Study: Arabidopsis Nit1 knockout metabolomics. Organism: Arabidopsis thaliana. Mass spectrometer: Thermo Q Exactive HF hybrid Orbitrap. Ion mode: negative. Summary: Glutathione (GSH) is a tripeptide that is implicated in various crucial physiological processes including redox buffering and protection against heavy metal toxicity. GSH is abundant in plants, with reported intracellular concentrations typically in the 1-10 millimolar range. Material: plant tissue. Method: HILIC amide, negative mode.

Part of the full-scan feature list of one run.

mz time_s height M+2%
239.077 280 6.2e5 -
127.003 280 4.9e5 -
114.019 280 4.5e5 -
270.946 280 4.1e5 -
330.047 280 2.9e5 -
331.948 280 2.2e5 -
400.945 281 1.8e6 7
166.995 281 3.3e5 -
154.998 281 3.1e5 -
340.924 281 2.2e5 -
229.055 281 2.2e5 -
238.009 281 2.1e5 -
147.029 281 2.2e6 -
132.867 281 1.8e6 -
87.007 281 1.5e6 -
115.003 281 1.4e6 -
275.041 281 8.2e5 -
63.503 281 7.2e5 -
182.969 281 4.5e5 -
447.959 281 4.0e5 -
189.003 281 3.9e5 -
174.016 281 3.5e5 -
130.998 281 2.9e5 -
83.013 281 3.4e6 -
124.987 281 1.4e6 -
391.033 281 1.4e6 -
73.028 281 1.2e6 -
287.005 281 9.8e5 -
322.078 281 7.1e5 -
136.862 281 5.7e5 -
88.987 281 5.2e5 -
86.756 281 5.1e5 -
63.505 281 4.2e5 -
240.997 281 4.1e5 -
390.037 281 3.8e5 -
385.151 281 3.7e5 -
86.758 281 3.1e5 -
170.993 281 2.8e5 -
303.036 281 2.5e5 -
373.022 281 2.4e5 -
256.971 281 2.3e5 -
435.958 281 2.2e5 -
101.023 282 2.3e6 -
155.034 282 7.8e5 -
198.007 282 5.4e5 -
68.997 282 4.5e5 -
67.018 282 3.9e5 -
320.063 282 2.8e5 -
60.992 282 2.5e5 -
161.008 282 2.2e5 -
290.945 282 6.2e5 -
88.039 282 3.3e5 -
91.002 283 2.1e6 -
116.927 283 7.0e5 -
304.068 283 4.4e5 -
130.050 283 1.4e6 -
74.990 284 1.5e6 -
115.069 284 1.5e6 -
521.203 284 4.1e5 -
245.007 285 6.2e5 -
119.034 285 5.8e5 -
347.099 285 4.9e5 -
114.019 285 4.3e5 -
330.083 285 3.8e5 -
220.061 285 3.7e5 -
127.003 285 3.5e5 -
222.077 285 2.8e5 -
301.093 285 2.7e5 -
253.939 285 2.3e5 -
399.093 285 1.6e6 -
479.108 286 8.7e5 -
100.932 286 6.4e5 -
294.958 286 3.0e5 -
422.970 286 2.6e5 -
233.007 286 2.5e5 -
119.034 287 7.7e5 -
231.010 287 6.2e5 -
258.029 287 6.2e5 -
289.068 287 6.0e5 -
119.027 287 4.2e5 -
476.149 287 2.7e5 -
357.872 287 2.5e5 -
480.101 287 2.2e5 -
243.062 287 1.5e6 -
85.028 288 2.4e6 -
306.058 288 2.3e5 -
197.807 288 1.4e6 -
353.859 288 1.2e6 32
195.810 288 1.0e6 -
319.898 288 8.3e5 -
199.805 288 6.2e5 -
96.959 288 6.1e5 -
321.895 288 5.7e5 -
355.875 288 2.7e5 -
141.867 288 2.5e5 -
119.030 288 2.2e5 -
315.885 289 1.3e6 54
351.862 289 1.2e6 -
312.095 289 8.4e5 -
187.860 289 1.9e6 -
189.857 289 1.2e6 -
194.103 289 5.3e5 -
216.877 289 4.8e5 -
163.024 289 4.7e5 -
179.055 289 2.9e5 -
253.942 289 2.7e5 -
379.125 290 2.0e6 -
160.841 290 1.7e6 -
162.838 290 1.7e6 -
164.835 290 5.7e5 -
370.187 290 3.7e5 -
102.948 290 2.3e5 -
502.266 290 2.2e5 -
91.003 291 1.9e6 -
214.880 291 1.4e6 -
254.028 291 3.7e5 -
113.990 291 2.6e5 -
227.006 291 2.3e5 -
353.109 291 2.1e5 -
272.026 291 3.6e5 -
241.899 292 5.0e5 -
132.867 293 1.9e6 -
190.050 293 1.8e6 -
134.864 293 1.2e6 -
144.001 293 1.1e6 -
385.151 293 1.1e6 -
136.862 293 5.3e5 -
146.965 293 4.3e5 -
587.155 293 3.5e5 -
254.089 293 2.8e5 -
227.058 293 2.7e5 -
173.017 293 2.5e5 -
128.958 293 2.2e5 -
87.008 294 8.2e5 -
551.178 294 2.7e6 6
85.028 294 2.3e6 -
614.174 294 7.5e5 -
311.135 294 6.8e5 -
389.125 294 3.3e5 -
387.076 294 2.8e5 -
429.068 295 1.2e6 -
456.224 295 3.3e5 -
139.050 296 4.7e5 -
91.003 296 1.8e6 -
139.050 297 4.9e5 -
239.077 297 4.6e5 -
89.023 297 2.4e6 -
91.002 297 2.2e6 -
640.153 297 1.3e6 7
623.163 297 5.4e5 -
352.104 297 5.3e5 -
613.134 297 3.9e5 22
767.170 298 4.9e5 -
751.174 298 2.4e5 -
161.008 298 2.3e6 -
381.032 298 9.9e5 -
197.012 298 4.9e5 -
351.980 298 2.5e5 -
89.023 299 3.5e6 -
379.016 299 2.7e6 -
416.106 299 2.1e6 9
335.986 299 4.2e5 -
516.152 300 3.4e5 -
194.103 301 1.1e6 -
324.808 301 2.3e5 -
322.811 301 2.1e5 -
121.028 301 5.8e5 -
96.959 302 1.1e6 -
556.067 302 5.1e5 -
119.027 302 4.5e5 -
119.030 302 2.4e5 -
480.102 302 2.1e5 -
197.807 302 2.8e6 -
195.810 302 2.3e6 -
199.805 302 1.4e6 -
351.862 302 1.2e6 91
315.885 302 1.2e6 65
355.855 302 3.1e5 -
201.802 302 3.1e5 -
319.898 302 2.7e5 -
103.002 303 3.3e6 -
87.008 303 8.5e5 -
551.178 303 2.9e6 7
83.013 303 7.0e5 -
614.174 303 6.9e5 -
242.015 303 6.8e5 -
224.005 303 6.0e5 -
144.001 303 5.7e5 -
115.003 303 5.5e5 -
214.996 303 4.4e5 -
389.124 303 2.6e5 -
254.028 303 2.4e5 -
587.154 303 2.2e5 -
205.994 304 3.6e5 -
91.003 304 1.9e6 -
87.008 305 3.0e6 -
91.002 305 2.2e6 -
101.023 305 7.3e5 -
89.023 305 4.2e5 -
132.867 306 1.5e6 -
